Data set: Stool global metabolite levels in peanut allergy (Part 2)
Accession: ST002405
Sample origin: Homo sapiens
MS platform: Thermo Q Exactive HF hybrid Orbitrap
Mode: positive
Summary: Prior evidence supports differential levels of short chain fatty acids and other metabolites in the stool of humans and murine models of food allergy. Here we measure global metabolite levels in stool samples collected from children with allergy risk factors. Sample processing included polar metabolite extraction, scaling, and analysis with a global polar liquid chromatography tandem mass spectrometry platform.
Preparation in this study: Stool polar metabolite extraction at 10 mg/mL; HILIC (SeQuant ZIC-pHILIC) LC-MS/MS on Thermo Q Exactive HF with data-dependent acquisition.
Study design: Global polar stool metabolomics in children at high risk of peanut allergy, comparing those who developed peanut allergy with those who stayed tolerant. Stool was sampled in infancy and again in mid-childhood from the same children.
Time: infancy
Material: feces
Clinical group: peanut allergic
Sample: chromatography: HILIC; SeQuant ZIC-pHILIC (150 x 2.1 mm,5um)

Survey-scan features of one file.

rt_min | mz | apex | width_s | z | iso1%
4.44 | 74.0608 | 1.3e5 | 5 | - | -
4.46 | 135.1021 | 7.0e5 | 10 | - | -
4.46 | 87.0640 | 4.8e5 | 8 | - | -
4.46 | 196.0647 | 2.7e5 | 7 | - | -
4.46 | 167.0823 | 2.7e5 | 11 | - | -
4.46 | 168.0748 | 2.6e5 | 9 | - | -
4.46 | 245.1507 | 2.2e5 | 16 | - | -
4.46 | 130.0866 | 2.2e5 | 14 | - | -
4.46 | 111.0557 | 1.7e5 | 10 | - | -
4.46 | 295.1433 | 1.6e5 | 13 | - | -
4.46 | 204.0688 | 1.5e5 | 13 | - | -
4.46 | 234.0764 | 1.3e5 | 15 | - | -
4.46 | 287.0692 | 1.3e5 | 11 | - | -
4.46 | 198.1129 | 1.3e5 | 17 | - | -
4.48 | 152.0711 | 7.3e5 | 16 | - | -
4.48 | 238.1066 | 5.1e5 | 11 | - | -
4.48 | 230.1509 | 3.5e5 | 13 | - | -
4.48 | 174.0555 | 3.2e5 | 7 | - | -
4.48 | 230.1490 | 2.9e5 | 16 | - | -
4.48 | 168.1529 | 2.6e5 | 6 | - | -
4.48 | 151.0331 | 2.1e5 | 7 | - | -
4.48 | 150.0553 | 2.0e5 | 7 | - | -
4.48 | 236.0956 | 2.0e5 | 21 | - | -
4.48 | 188.1400 | 1.9e5 | 6 | - | -
4.48 | 236.1851 | 1.6e5 | 19 | - | -
4.48 | 380.1688 | 1.5e5 | 7 | - | -
4.48 | 116.0711 | 1.4e5 | 10 | - | -
4.48 | 164.0709 | 1.4e5 | 9 | - | -
4.48 | 134.0816 | 1.3e5 | 12 | - | -
4.48 | 76.0764 | 1.3e5 | 9 | - | -
4.50 | 229.1559 | 2.1e5 | 26 | - | -
4.50 | 118.1098 | 1.6e5 | 13 | - | -
4.50 | 206.0807 | 1.6e5 | 17 | - | -
4.50 | 316.0746 | 1.4e5 | 7 | - | -
4.50 | 257.0601 | 1.4e5 | 17 | - | -
4.50 | 174.0765 | 1.2e5 | 6 | - | -
4.50 | 354.2865 | 1.2e5 | 14 | - | -
4.52 | 256.1069 | 2.8e5 | 26 | - | -
4.52 | 271.0800 | 1.7e5 | 17 | - | -
4.52 | 306.1168 | 1.2e5 | 22 | - | -
4.54 | 214.1078 | 2.1e5 | 13 | - | -
4.54 | 150.0552 | 1.7e5 | 12 | - | -
4.54 | 213.1230 | 1.3e5 | 9 | - | -
4.57 | 174.0587 | 4.5e5 | 19 | - | -
4.57 | 154.0624 | 3.7e5 | 7 | - | -
4.57 | 171.1132 | 3.5e5 | 20 | - | -
4.57 | 204.0864 | 2.7e5 | 23 | - | -
4.57 | 204.0694 | 2.7e5 | 22 | - | -
4.57 | 609.3259 | 1.9e5 | 15 | - | -
4.57 | 72.0816 | 1.9e5 | 27 | - | -
4.57 | 180.1599 | 1.7e5 | 18 | - | -
4.57 | 306.1198 | 1.6e5 | 18 | - | -
4.57 | 271.0824 | 1.6e5 | 16 | - | -
4.57 | 186.0765 | 1.4e5 | 12 | - | -
4.59 | 382.1511 | 8.4e5 | 21 | 1 | 19
4.59 | 88.0764 | 6.9e5 | 13 | - | -
4.59 | 146.9807 | 6.1e5 | 7 | - | -
4.59 | 159.1132 | 5.5e5 | 25 | - | -
4.59 | 98.0607 | 5.0e5 | 14 | - | -
4.59 | 104.0534 | 3.2e5 | 25 | - | -
4.59 | 152.1282 | 2.2e5 | 17 | - | -
4.59 | 136.0874 | 1.7e5 | 4 | - | -
4.59 | 171.0847 | 1.7e5 | 7 | - | -
4.59 | 127.0504 | 1.6e5 | 13 | - | -
4.59 | 72.0452 | 1.6e5 | 9 | - | -
4.59 | 266.1011 | 1.6e5 | 21 | - | -
4.59 | 171.1496 | 1.6e5 | 7 | - | -
4.59 | 197.0928 | 1.6e5 | 11 | - | -
4.59 | 81.0536 | 1.5e5 | 7 | - | -
4.59 | 145.0499 | 1.3e5 | 11 | - | -
4.61 | 214.0516 | 2.4e5 | 13 | - | -
4.61 | 186.1130 | 1.8e5 | 19 | - | -
4.61 | 243.0987 | 1.3e5 | 19 | - | -
4.64 | 200.0919 | 4.5e5 | 29 | - | -
4.64 | 146.0638 | 2.2e5 | 17 | - | -
4.64 | 79.0219 | 1.3e5 | 8 | - | -
4.66 | 150.0588 | 8.6e5 | 18 | - | -
4.66 | 100.0946 | 5.6e5 | 12 | - | -
4.66 | 203.1393 | 5.5e5 | 13 | - | -
4.66 | 140.0711 | 2.3e5 | 20 | - | -
4.66 | 180.0658 | 1.9e5 | 16 | - | -
4.66 | 141.0378 | 1.8e5 | 12 | - | -
4.66 | 282.1348 | 1.8e5 | 16 | - | -
4.66 | 237.1236 | 1.7e5 | 13 | - | -
4.68 | 191.0457 | 7.3e5 | 29 | 1 | 11
4.68 | 171.0850 | 2.5e5 | 9 | - | -
4.68 | 240.1352 | 2.5e5 | 33 | - | -
4.68 | 506.2815 | 2.5e5 | 21 | - | -
4.68 | 194.0815 | 2.1e5 | 22 | - | -
4.68 | 146.0815 | 1.7e5 | 5 | - | -
4.68 | 266.1036 | 1.7e5 | 17 | - | -
4.68 | 245.1483 | 1.7e5 | 16 | - | -
4.68 | 243.0964 | 1.5e5 | 14 | - | -
4.70 | 142.0867 | 4.9e5 | 22 | - | -
4.70 | 254.0935 | 3.4e5 | 31 | - | -
4.70 | 171.1496 | 1.9e5 | 13 | - | -
4.70 | 123.0558 | 1.7e5 | 9 | - | -
4.70 | 214.0523 | 1.7e5 | 5 | - | -
4.70 | 146.0640 | 1.7e5 | 5 | - | -
4.72 | 238.1077 | 6.6e5 | 30 | - | -
4.72 | 213.0991 | 5.1e5 | 29 | - | -
4.72 | 151.0619 | 5.0e5 | 14 | - | -
4.72 | 128.0709 | 4.7e5 | 17 | - | -
4.72 | 194.0654 | 4.0e5 | 10 | - | -
4.72 | 154.0766 | 2.8e5 | 28 | - | -
4.72 | 231.1331 | 2.6e5 | 64 | - | -
4.72 | 278.1247 | 2.4e5 | 21 | - | -
4.72 | 154.0729 | 1.9e5 | 5 | - | -
4.72 | 314.1822 | 1.6e5 | 16 | - | -
4.72 | 111.0447 | 1.5e5 | 10 | - | -
4.72 | 196.0978 | 1.5e5 | 11 | - | -
4.72 | 443.3220 | 1.3e5 | 9 | - | -
4.74 | 176.0922 | 7.6e5 | 17 | - | -
4.74 | 188.0922 | 6.8e5 | 23 | - | -
4.74 | 161.1006 | 5.8e5 | 26 | - | -
4.74 | 204.1234 | 4.8e5 | 45 | - | -
4.74 | 254.0912 | 4.4e5 | 13 | - | -
4.74 | 171.1130 | 4.1e5 | 20 | - | -
4.74 | 213.1056 | 2.9e5 | 8 | - | -
4.74 | 154.1659 | 2.7e5 | 12 | - | -
4.74 | 204.0699 | 2.4e5 | 6 | - | -
4.74 | 211.1165 | 2.1e5 | 25 | - | -
4.74 | 256.1090 | 2.1e5 | 18 | 1 | 23
4.74 | 324.1639 | 1.8e5 | 33 | - | -
4.74 | 288.1435 | 1.6e5 | 9 | - | -
4.74 | 224.0909 | 1.4e5 | 20 | - | -
4.74 | 136.0761 | 1.4e5 | 9 | - | -
4.74 | 224.1276 | 1.4e5 | 10 | - | -
4.74 | 110.0606 | 1.4e5 | 12 | - | -
4.74 | 81.0452 | 1.3e5 | 9 | - | -
4.74 | 257.0578 | 1.3e5 | 10 | - | -
4.74 | 232.1189 | 1.2e5 | 9 | - | -
4.77 | 90.0556 | 8.5e5 | 21 | - | -
4.77 | 182.0817 | 7.9e5 | 21 | - | -
4.77 | 163.1330 | 4.6e5 | 12 | - | -
4.77 | 82.0530 | 4.4e5 | 6 | - | -
4.77 | 114.0555 | 4.0e5 | 12 | - | -
4.77 | 152.0711 | 3.7e5 | 6 | - | -
4.77 | 152.1286 | 3.5e5 | 22 | - | -
4.77 | 154.1292 | 3.0e5 | 13 | - | -
4.77 | 174.0590 | 3.0e5 | 10 | - | -
4.77 | 222.0785 | 2.6e5 | 4 | 1 | 25
4.77 | 154.0586 | 2.4e5 | 23 | - | -
4.77 | 278.1220 | 2.4e5 | 31 | - | -
4.77 | 314.1792 | 2.2e5 | 12 | - | -
4.77 | 186.1131 | 2.1e5 | 14 | - | -
4.77 | 245.0596 | 1.9e5 | 9 | - | -
4.77 | 246.1702 | 1.4e5 | 6 | - | -
4.77 | 312.1425 | 1.2e5 | 13 | - | -
4.79 | 238.1080 | 7.1e5 | 19 | 1 | 18
4.79 | 235.1179 | 6.4e5 | 24 | 1 | 15
4.79 | 153.6439 | 6.2e5 | 9 | 3 | 19
4.79 | 181.0435 | 5.3e5 | 5 | - | -
4.79 | 96.0642 | 4.0e5 | 8 | - | -
4.79 | 213.1065 | 3.6e5 | 20 | - | -
4.79 | 154.0742 | 2.8e5 | 24 | - | -
4.79 | 296.2133 | 1.7e5 | 11 | - | -
4.79 | 191.1111 | 1.6e5 | 11 | - | -
4.79 | 157.0860 | 1.4e5 | 26 | - | -
4.79 | 148.0970 | 1.3e5 | 8 | - | -
4.81 | 142.0867 | 3.7e5 | 28 | - | -
4.81 | 232.1548 | 1.8e5 | 50 | - | -
4.81 | 139.0182 | 1.6e5 | 19 | - | -
4.83 | 235.1197 | 8.7e5 | 24 | - | -
4.83 | 247.1085 | 8.6e5 | 10 | 1 | 18
4.83 | 204.1239 | 4.5e5 | 22 | - | -
4.83 | 153.6792 | 2.9e5 | 16 | - | -
4.83 | 97.0403 | 2.7e5 | 14 | - | -
4.83 | 281.1483 | 2.4e5 | 59 | - | -
4.83 | 175.1162 | 2.0e5 | 15 | - | -
4.83 | 199.1085 | 1.9e5 | 21 | - | -
4.85 | 82.0530 | 4.4e5 | 7 | - | -
4.85 | 163.1330 | 3.8e5 | 15 | - | -
4.85 | 269.1733 | 2.7e5 | 45 | - | -
4.85 | 186.0760 | 2.7e5 | 7 | - | -
4.85 | 123.0478 | 2.6e5 | 4 | - | -
4.85 | 154.5178 | 2.5e5 | 15 | - | -
4.85 | 236.0955 | 2.1e5 | 16 | - | -
4.85 | 345.1436 | 1.9e5 | 14 | - | -
4.85 | 256.1166 | 1.8e5 | 9 | - | -
4.85 | 153.5023 | 1.6e5 | 9 | - | -
4.85 | 154.6961 | 1.4e5 | 8 | - | -
4.85 | 443.3172 | 1.4e5 | 18 | - | -
4.85 | 216.1233 | 1.3e5 | 9 | - | -
4.88 | 164.0709 | 2.1e5 | 18 | - | -
4.88 | 383.1509 | 1.8e5 | 8 | - | -
4.88 | 314.1484 | 1.8e5 | 7 | - | -
4.88 | 180.1595 | 1.5e5 | 9 | - | -
4.88 | 170.0924 | 1.5e5 | 7 | - | -
4.88 | 222.0749 | 1.4e5 | 16 | - | -
4.88 | 489.2961 | 1.4e5 | 11 | - | -
4.90 | 153.0657 | 3.3e5 | 11 | - | -
4.90 | 153.6459 | 2.2e5 | 31 | - | -
4.90 | 179.0820 | 2.1e5 | 16 | - | -
4.90 | 153.8350 | 1.4e5 | 23 | - | -
4.90 | 313.1851 | 1.4e5 | 11 | - | -
4.92 | 153.0667 | 6.0e5 | 12 | - | -
4.92 | 154.0778 | 5.2e5 | 19 | 3 | 21
4.92 | 154.0282 | 4.3e5 | 23 | 3 | 16
4.92 | 204.0875 | 3.0e5 | 31 | - | -
